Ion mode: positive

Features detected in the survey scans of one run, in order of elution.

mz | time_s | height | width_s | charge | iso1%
865.514 | 481 | 4.2e3 | 16 | - | -
360.324 | 481 | 3.5e3 | 6 | - | -
321.314 | 481 | 3.5e3 | 5 | - | -
406.534 | 481 | 3.4e3 | 3 | - | -
229.139 | 482 | 8.2e3 | 16 | - | -
868.544 | 482 | 4.3e3 | 17 | - | -
728.566 | 482 | 4.3e3 | 14 | - | -
248.055 | 482 | 3.1e3 | 6 | - | -
560.409 | 483 | 5.5e3 | 26 | - | -
384.307 | 483 | 4.3e3 | 4 | - | -
709.498 | 483 | 3.9e3 | 8 | - | -
230.141 | 483 | 3.7e3 | 4 | - | -
177.112 | 483 | 3.2e3 | 14 | - | -
437.198 | 483 | 4.4e3 | 3 | - | -
282.281 | 484 | 3.1e3 | 3 | - | -
867.539 | 485 | 9.4e3 | 30 | - | -
393.215 | 485 | 4.8e3 | 4 | - | -
893.553 | 485 | 3.5e3 | 21 | - | -
111.021 | 486 | 4.3e3 | 6 | - | -
824.553 | 486 | 3.4e3 | 2 | - | -
89.507 | 486 | 3.6e3 | 38 | - | -
236.070 | 487 | 6.1e3 | 9 | - | -
546.391 | 487 | 3.0e3 | 9 | - | -
798.538 | 488 | 8.5e3 | 37 | - | -
337.103 | 488 | 5.0e3 | 36 | - | -
859.611 | 488 | 3.3e3 | 3 | 1 | 85
747.486 | 488 | 3.0e3 | 8 | - | -
739.518 | 488 | 3.0e3 | 9 | - | -
625.392 | 488 | 2.1e4 | 13 | 1 | 36
361.234 | 488 | 1.7e4 | 58 | 1 | 25
339.288 | 488 | 1.7e4 | 14 | 1 | 24
681.575 | 488 | 1.5e4 | 3 | 1 | 41
848.545 | 488 | 1.5e4 | 6 | 1 | 40
790.559 | 488 | 1.4e4 | 3 | 1 | 35
793.545 | 488 | 1.3e4 | 3 | - | -
752.532 | 488 | 1.2e4 | 8 | - | -
407.332 | 488 | 9.7e3 | 1 | - | -
437.191 | 488 | 7.6e3 | 13 | 1 | 24
876.568 | 488 | 7.2e3 | 4 | 1 | 39
247.241 | 488 | 7.2e3 | 3 | - | -
770.499 | 488 | 6.7e3 | 13 | 1 | 45
746.507 | 488 | 6.6e3 | 2 | - | -
726.044 | 488 | 6.4e3 | 2 | - | -
802.519 | 488 | 6.4e3 | 4 | 1 | 43
854.555 | 488 | 6.2e3 | 3 | 1 | 36
774.536 | 488 | 6.1e3 | 11 | 1 | 17
638.450 | 488 | 5.9e3 | 4 | - | -
772.522 | 488 | 5.4e3 | 18 | - | -
795.594 | 488 | 4.8e3 | 3 | - | -
341.178 | 488 | 4.8e3 | 4 | - | -
773.501 | 488 | 4.7e3 | 4 | - | -
542.488 | 488 | 4.2e3 | 3 | 1 | 35
697.793 | 488 | 4.1e3 | 2 | - | -
218.151 | 488 | 4.0e3 | 1 | - | -
824.535 | 488 | 3.9e3 | 5 | - | -
832.873 | 488 | 3.7e3 | 2 | - | -
721.471 | 488 | 3.6e3 | 3 | 1 | 53
340.290 | 488 | 3.5e3 | 6 | - | -
878.578 | 488 | 3.4e3 | 4 | 1 | 43
814.566 | 488 | 3.3e3 | 3 | - | -
413.266 | 489 | 2.2e4 | 12 | 1 | 22
816.583 | 489 | 2.0e4 | 3 | 1 | 35
380.210 | 489 | 1.9e4 | 4 | 1 | 22
766.567 | 489 | 1.5e4 | 4 | 1 | 44
742.536 | 489 | 1.4e4 | 4 | 1 | 26
563.232 | 489 | 1.1e4 | 3 | 1 | 25
757.542 | 489 | 1.0e4 | 4 | - | -
835.660 | 489 | 9.4e3 | 4 | - | -
836.609 | 489 | 9.1e3 | 5 | 1 | 33
434.274 | 489 | 9.0e3 | 14 | - | -
900.564 | 489 | 8.6e3 | 4 | 1 | 44
796.517 | 489 | 8.0e3 | 22 | 1 | 40
818.593 | 489 | 7.6e3 | 3 | 1 | 35
858.592 | 489 | 6.8e3 | 3 | - | -
327.225 | 489 | 6.8e3 | 4 | - | -
751.561 | 489 | 6.6e3 | 6 | - | -
236.073 | 489 | 6.4e3 | 2 | - | -
511.218 | 489 | 5.9e3 | 4 | - | -
753.599 | 489 | 5.6e3 | 3 | - | -
780.831 | 489 | 4.9e3 | 2 | - | -
463.205 | 489 | 4.7e3 | 3 | - | -
856.569 | 489 | 4.7e3 | 3 | - | -
349.184 | 489 | 4.7e3 | 30 | - | -
872.536 | 489 | 4.2e3 | 4 | - | -
765.498 | 489 | 3.6e3 | 3 | - | -
643.256 | 489 | 3.6e3 | 13 | 1 | 31
822.527 | 489 | 3.3e3 | 8 | - | -
874.549 | 489 | 3.1e3 | 5 | - | -
301.074 | 489 | 9.6e3 | 12 | 1 | 18
378.208 | 489 | 7.7e3 | 4 | 1 | 24
169.026 | 489 | 6.8e3 | 13 | - | -
421.229 | 489 | 3.9e3 | 6 | - | -
856.583 | 489 | 3.7e3 | 4 | - | -
494.317 | 489 | 1.1e4 | 33 | - | -
651.565 | 489 | 1.1e4 | 3 | 1 | 43
713.442 | 489 | 5.8e3 | 10 | - | -
917.553 | 489 | 4.2e3 | 24 | - | -
158.153 | 490 | 4.5e3 | 69 | - | -
670.422 | 490 | 4.3e3 | 10 | - | -
112.999 | 490 | 3.4e3 | 14 | - | -
557.218 | 490 | 3.3e3 | 12 | - | -
292.114 | 490 | 3.2e3 | 16 | - | -
136.021 | 491 | 6.4e3 | 167 | - | -
248.059 | 491 | 3.5e3 | 5 | - | -
199.187 | 491 | 9.8e3 | 60 | - | -
719.628 | 491 | 5.2e3 | 4 | 1 | 55
365.300 | 491 | 3.8e3 | 3 | - | -
788.618 | 492 | 1.4e4 | 15 | - | -
383.203 | 492 | 1.4e4 | 25 | - | -
220.026 | 492 | 5.2e3 | 12 | - | -
734.566 | 492 | 5.1e3 | 58 | - | -
471.335 | 492 | 4.0e3 | 5 | - | -
194.153 | 492 | 1.9e4 | 138 | - | -
138.100 | 492 | 5.1e3 | 3 | - | -
351.286 | 493 | 1.2e4 | 3 | - | -
236.070 | 493 | 6.2e3 | 18 | - | -
399.250 | 493 | 3.4e3 | 28 | - | -
494.565 | 493 | 9.5e3 | 3 | 1 | 35
746.598 | 493 | 5.4e3 | 15 | - | -
350.280 | 493 | 4.8e3 | 3 | - | -
451.316 | 493 | 2.0e4 | 3 | 1 | 25
421.227 | 493 | 3.8e3 | 4 | - | -
762.588 | 494 | 7.7e3 | 17 | - | -
437.195 | 494 | 3.7e3 | 11 | - | -
560.408 | 495 | 4.0e3 | 4 | - | -
248.055 | 495 | 4.0e3 | 6 | - | -
229.142 | 495 | 9.2e3 | 3 | - | -
471.328 | 495 | 4.3e3 | 10 | - | -
421.232 | 495 | 3.6e3 | 17 | - | -
189.113 | 496 | 4.5e3 | 43 | - | -
230.141 | 496 | 3.6e3 | 8 | - | -
359.240 | 496 | 8.0e3 | 66 | 1 | 19
709.492 | 496 | 3.8e3 | 10 | - | -
177.113 | 496 | 3.7e3 | 19 | - | -
568.565 | 496 | 3.6e3 | 4 | 1 | 46
460.269 | 496 | 3.1e3 | 23 | - | -
428.335 | 497 | 8.2e3 | 11 | - | -
354.283 | 497 | 7.8e3 | 67 | - | -
247.167 | 497 | 5.7e3 | 2 | - | -
218.151 | 497 | 3.2e3 | 3 | - | -
245.102 | 497 | 3.0e3 | 2 | - | -
357.137 | 497 | 7.8e3 | 77 | - | -
610.575 | 497 | 5.3e3 | 4 | 1 | 41
407.262 | 497 | 4.3e3 | 3 | 1 | 22
336.324 | 497 | 9.5e3 | 3 | 1 | 23
220.023 | 497 | 5.8e3 | 4 | - | -
788.609 | 498 | 1.0e4 | 6 | - | -
560.417 | 498 | 3.7e3 | 14 | - | -
220.026 | 498 | 5.7e3 | 5 | - | -
850.556 | 498 | 3.8e3 | 2 | - | -
515.355 | 498 | 3.1e3 | 9 | - | -
807.565 | 499 | 7.3e3 | 15 | - | -
516.383 | 499 | 5.2e3 | 14 | - | -
162.103 | 499 | 4.4e3 | 47 | - | -
666.473 | 499 | 3.9e3 | 10 | 1 | 36
384.307 | 500 | 3.4e3 | 26 | - | -
850.549 | 500 | 3.3e3 | 4 | - | -
218.151 | 500 | 3.2e3 | 3 | - | -
261.130 | 500 | 9.4e3 | 55 | - | -
516.393 | 500 | 5.1e3 | 3 | - | -
247.167 | 501 | 6.0e3 | 5 | - | -
230.138 | 501 | 3.7e3 | 3 | - | -
384.313 | 501 | 3.5e3 | 3 | - | -
341.303 | 502 | 7.6e3 | 3 | 1 | 26
349.179 | 502 | 3.6e3 | 3 | - | -
831.565 | 502 | 3.8e3 | 10 | - | -
425.214 | 503 | 1.2e4 | 62 | 1 | 22
685.433 | 503 | 1.0e4 | 13 | - | -
633.145 | 503 | 4.9e3 | 2 | 1 | 56
516.384 | 503 | 4.4e3 | 3 | - | -
229.139 | 503 | 1.0e4 | 15 | - | -
471.334 | 504 | 3.3e3 | 2 | - | -
166.106 | 504 | 8.7e3 | 32 | - | -
785.581 | 504 | 4.2e3 | 17 | - | -
522.596 | 505 | 1.2e4 | 4 | 1 | 39
299.139 | 505 | 1.5e4 | 3 | 1 | 18
584.261 | 505 | 6.0e3 | 3 | - | -
585.271 | 505 | 5.7e3 | 3 | 1 | 34
230.141 | 505 | 3.7e3 | 5 | - | -
831.563 | 505 | 3.4e3 | 19 | - | -
686.441 | 506 | 4.7e3 | 4 | - | -
561.415 | 506 | 3.2e3 | 11 | - | -
686.435 | 506 | 4.4e3 | 15 | - | -
820.615 | 506 | 3.5e3 | 2 | 1 | 47
663.451 | 507 | 1.9e4 | 14 | - | -
776.578 | 507 | 6.5e3 | 3 | 1 | 32
247.167 | 507 | 5.7e3 | 8 | - | -
220.023 | 507 | 5.6e3 | 6 | - | -
471.336 | 507 | 3.0e3 | 3 | - | -
788.607 | 507 | 5.7e3 | 3 | - | -
708.505 | 508 | 2.0e4 | 17 | 1 | 50
732.557 | 508 | 1.4e4 | 4 | 1 | 44
245.102 | 508 | 3.1e3 | 3 | - | -
737.515 | 508 | 5.7e3 | 3 | 1 | 44
567.377 | 508 | 7.3e3 | 3 | 1 | 32
218.148 | 508 | 3.4e3 | 6 | - | -
688.532 | 509 | 1.9e4 | 4 | 1 | 39
693.490 | 509 | 1.0e4 | 4 | 1 | 39
593.398 | 509 | 4.0e3 | 3 | 1 | 38
638.605 | 509 | 3.3e3 | 4 | 1 | 50
644.508 | 510 | 2.2e4 | 4 | 1 | 35
649.463 | 510 | 1.8e4 | 4 | 1 | 31
284.293 | 510 | 2.1e4 | 2 | - | -
209.200 | 510 | 2.0e4 | 2 | - | -
332.332 | 510 | 1.8e4 | 2 | - | -
280.096 | 510 | 8.6e3 | 34 | - | -
167.993 | 510 | 7.6e3 | 1 | - | -
132.055 | 510 | 3.8e3 | 2 | - | -
427.304 | 511 | 7.5e3 | 89 | - | -
628.516 | 511 | 5.0e3 | 4 | 1 | 42
756.550 | 511 | 4.3e3 | 13 | - | -
516.383 | 511 | 4.0e3 | 17 | - | -
724.520 | 511 | 3.7e3 | 2 | - | -
556.455 | 511 | 2.1e4 | 4 | 1 | 33
788.619 | 511 | 5.9e3 | 15 | - | -
471.332 | 511 | 4.6e3 | 4 | - | -
230.141 | 511 | 3.9e3 | 4 | - | -
540.461 | 511 | 8.8e3 | 4 | 1 | 37
512.428 | 511 | 7.8e3 | 4 | 1 | 35
584.486 | 511 | 7.7e3 | 4 | 1 | 37
271.154 | 511 | 3.8e3 | 8 | - | -
834.590 | 511 | 3.6e3 | 4 | 1 | 32
428.336 | 512 | 6.0e3 | 4 | - | -
229.142 | 512 | 1.1e4 | 3 | - | -
149.082 | 512 | 5.9e3 | 51 | - | -
165.113 | 512 | 5.5e3 | 56 | - | -
177.115 | 512 | 3.2e3 | 3 | - | -
261.130 | 513 | 1.0e4 | 9 | - | -
218.148 | 515 | 3.3e3 | 6 | - | -
349.184 | 515 | 3.9e3 | 32 | - | -
177.113 | 515 | 3.3e3 | 57 | - | -
121.028 | 515 | 4.4e3 | 3 | - | -
149.024 | 515 | 1.5e4 | 3 | - | -
176.118 | 515 | 3.1e3 | 26 | - | -
429.240 | 516 | 9.1e3 | 4 | 1 | 27
167.035 | 516 | 4.3e3 | 4 | - | -
261.133 | 516 | 1.1e4 | 5 | - | -
788.609 | 516 | 4.3e3 | 2 | - | -
230.141 | 516 | 3.7e3 | 3 | - | -
217.104 | 516 | 1.2e4 | 36 | - | -
204.123 | 516 | 3.0e3 | 108 | - | -
247.167 | 517 | 5.9e3 | 12 | 1 | 16
669.414 | 517 | 3.7e3 | 14 | - | -
235.043 | 517 | 3.4e3 | 31 | - | -
229.142 | 518 | 1.0e4 | 5 | - | -
550.627 | 518 | 8.4e3 | 5 | - | -
220.023 | 519 | 6.4e3 | 1 | 1 | 19
807.568 | 519 | 3.3e3 | 5 | - | -
459.301 | 520 | 8.6e3 | 3 | - | -
504.359 | 520 | 6.6e3 | 3 | 1 | 30
481.279 | 520 | 3.9e3 | 3 | - | -
403.240 | 520 | 3.8e3 | 2 | - | -
234.040 | 520 | 2.2e4 | 151 | - | -
190.111 | 521 | 3.2e3 | 3 | - | -
229.139 | 521 | 9.7e3 | 8 | - | -
235.043 | 521 | 3.1e3 | 8 | - | -
248.059 | 522 | 4.5e3 | 3 | - | -
538.340 | 523 | 3.4e3 | 16 | 1 | 28
561.407 | 523 | 3.3e3 | 3 | - | -
220.026 | 524 | 6.4e3 | 2 | - | -
217.104 | 525 | 1.1e4 | 12 | - | -
321.315 | 525 | 7.5e3 | 3 | 1 | 27
758.560 | 527 | 3.3e3 | 3 | - | -
229.142 | 527 | 8.6e3 | 5 | - | -
189.113 | 528 | 4.4e3 | 35 | - | -
139.097 | 529 | 3.1e3 | 23 | - | -
236.073 | 529 | 4.2e3 | 2 | - | -
220.026 | 529 | 6.5e3 | 10 | 1 | 16
312.326 | 530 | 1.7e4 | 4 | 1 | 21
247.163 | 530 | 3.3e3 | 2 | - | -
247.167 | 531 | 3.6e3 | 4 | - | -
357.140 | 531 | 4.1e3 | 3 | - | -
441.297 | 532 | 9.2e3 | 7 | 1 | 30
419.313 | 532 | 4.9e3 | 4 | 1 | 33
520.508 | 533 | 6.4e3 | 8 | - | -
810.594 | 533 | 4.2e3 | 23 | - | -
560.501 | 534 | 4.0e3 | 9 | - | -
419.319 | 534 | 3.2e3 | 5 | - | -
248.055 | 535 | 3.9e3 | 2 | - | -
217.107 | 536 | 1.0e4 | 3 | - | -
236.073 | 537 | 3.5e3 | 3 | - | -
312.327 | 540 | 1.0e4 | 2 | - | -
167.994 | 540 | 7.9e3 | 1 | - | -
310.311 | 540 | 7.7e3 | 1 | - | -
280.095 | 540 | 6.7e3 | 2 | - | -
316.928 | 540 | 6.5e3 | 2 | - | -
382.313 | 540 | 4.1e3 | 2 | - | -
205.109 | 540 | 3.7e3 | 3 | - | -
189.117 | 542 | 3.3e3 | 6 | - | -
152.117 | 542 | 3.0e3 | 13 | - | -
220.026 | 542 | 6.0e3 | 12 | - | -
230.141 | 543 | 3.0e3 | 6 | - | -
248.055 | 543 | 3.4e3 | 3 | - | -
188.958 | 544 | 3.8e3 | 66 | - | -
455.313 | 544 | 3.4e3 | 7 | - | -
149.931 | 544 | 2.1e4 | 63 | - | -
581.360 | 544 | 3.6e3 | 3 | - | -
808.582 | 545 | 3.0e3 | 8 | - | -
229.142 | 545 | 7.8e3 | 10 | - | -
217.104 | 546 | 1.1e4 | 6 | - | -
217.107 | 548 | 9.8e3 | 3 | - | -
620.433 | 548 | 3.6e3 | 11 | - | -
532.387 | 549 | 5.9e3 | 4 | - | -
758.566 | 549 | 7.2e3 | 14 | 1 | 45
270.279 | 550 | 3.4e3 | 16 | - | -
783.557 | 551 | 3.0e3 | 3 | - | -
236.070 | 552 | 3.7e3 | 13 | - | -
248.059 | 554 | 3.8e3 | 5 | - | -
220.026 | 555 | 5.9e3 | 4 | - | -
780.546 | 555 | 4.1e3 | 59 | - | -
190.957 | 555 | 3.5e3 | 64 | - | -
758.565 | 555 | 7.0e3 | 22 | - | -
248.059 | 557 | 3.2e3 | 3 | - | -
229.142 | 560 | 8.0e3 | 19 | - | -
761.586 | 561 | 3.1e3 | 11 | - | -
581.364 | 561 | 4.4e3 | 20 | - | -
248.059 | 562 | 3.3e3 | 4 | - | -
620.436 | 562 | 3.5e3 | 9 | - | -
220.026 | 563 | 5.4e3 | 6 | - | -
248.052 | 565 | 3.2e3 | 3 | - | -
229.139 | 566 | 7.5e3 | 12 | - | -
217.107 | 567 | 1.1e4 | 5 | - | -
429.368 | 567 | 3.7e3 | 4 | 1 | 32
393.210 | 570 | 1.0e4 | 3 | - | -
167.992 | 570 | 7.1e3 | 2 | - | -
280.095 | 570 | 6.4e3 | 3 | - | -
140.996 | 570 | 5.8e3 | 1 | - | -
132.055 | 570 | 4.8e3 | 3 | - | -
100.112 | 570 | 4.3e3 | 7 | - | -
220.023 | 571 | 6.0e3 | 8 | - | -
359.239 | 571 | 5.5e3 | 14 | - | -
236.070 | 571 | 5.3e3 | 32 | - | -
357.141 | 571 | 3.3e3 | 4 | - | -
229.139 | 571 | 9.2e3 | 9 | - | -
760.579 | 571 | 8.4e3 | 64 | 1 | 46
199.186 | 571 | 4.6e3 | 5 | - | -
450.289 | 571 | 3.4e3 | 49 | - | -
494.316 | 571 | 3.2e3 | 22 | 1 | 23
152.117 | 572 | 3.1e3 | 5 | - | -
808.576 | 572 | 3.3e3 | 21 | - | -
620.435 | 573 | 4.0e3 | 20 | - | -
199.187 | 576 | 4.2e3 | 61 | - | -
199.186 | 577 | 4.2e3 | 3 | - | -
758.563 | 578 | 4.4e3 | 28 | - | -
190.108 | 579 | 3.2e3 | 21 | - | -
139.097 | 579 | 3.2e3 | 16 | - | -
220.023 | 581 | 5.5e3 | 7 | - | -
359.240 | 582 | 4.4e3 | 5 | - | -
230.141 | 586 | 3.1e3 | 8 | - | -
247.163 | 586 | 3.0e3 | 8 | - | -
248.055 | 588 | 3.5e3 | 15 | - | -
230.138 | 588 | 3.2e3 | 3 | - | -
248.052 | 588 | 3.4e3 | 3 | - | -
576.408 | 589 | 5.8e3 | 47 | - | -
758.568 | 590 | 3.2e3 | 2 | - | -
620.436 | 590 | 3.8e3 | 3 | - | -
229.142 | 590 | 8.6e3 | 3 | - | -
229.139 | 591 | 9.1e3 | 17 | - | -
247.167 | 592 | 3.2e3 | 3 | - | -
359.237 | 593 | 4.6e3 | 13 | - | -
620.430 | 593 | 3.6e3 | 3 | - | -
247.163 | 593 | 3.8e3 | 2 | - | -
220.026 | 595 | 6.1e3 | 4 | 1 | 17
245.099 | 598 | 3.3e3 | 13 | - | -
209.201 | 600 | 2.2e4 | 2 | - | -
141.000 | 600 | 1.1e4 | 1 | - | -
393.212 | 600 | 1.0e4 | 2 | - | -
310.312 | 600 | 8.3e3 | 2 | - | -
280.094 | 600 | 5.9e3 | 3 | - | -
212.071 | 600 | 5.8e3 | 1 | - | -
167.991 | 600 | 4.4e3 | 2 | - | -
177.115 | 601 | 3.1e3 | 4 | - | -
406.264 | 601 | 3.3e3 | 16 | 1 | 18
230.141 | 601 | 3.2e3 | 2 | - | -
359.241 | 601 | 5.3e3 | 18 | - | -
248.055 | 601 | 3.5e3 | 3 | - | -
139.097 | 601 | 3.3e3 | 17 | - | -
220.023 | 602 | 5.9e3 | 16 | - | -
247.167 | 602 | 4.0e3 | 10 | - | -
808.578 | 602 | 3.2e3 | 18 | 1 | 51
139.100 | 603 | 3.2e3 | 3 | - | -
229.139 | 604 | 9.8e3 | 12 | - | -
163.099 | 604 | 3.9e3 | 2 | - | -
230.144 | 604 | 3.4e3 | 2 | - | -
576.409 | 606 | 6.4e3 | 24 | - | -
248.052 | 608 | 3.4e3 | 2 | - | -
218.148 | 608 | 3.1e3 | 3 | - | -
245.099 | 608 | 3.3e3 | 4 | - | -
558.483 | 608 | 4.9e3 | 5 | - | -
518.495 | 608 | 3.3e3 | 3 | 1 | 40
357.136 | 609 | 3.6e3 | 19 | - | -
620.434 | 611 | 4.2e3 | 23 | - | -
430.376 | 612 | 2.1e4 | 6 | 1 | 23
247.163 | 612 | 4.2e3 | 9 | - | -
190.108 | 613 | 3.2e3 | 21 | - | -
279.092 | 614 | 1.2e4 | 37 | - | -
245.102 | 614 | 3.1e3 | 2 | - | -
229.142 | 614 | 1.0e4 | 2 | - | -
247.167 | 614 | 4.0e3 | 2 | - | -
220.026 | 615 | 5.9e3 | 7 | - | -
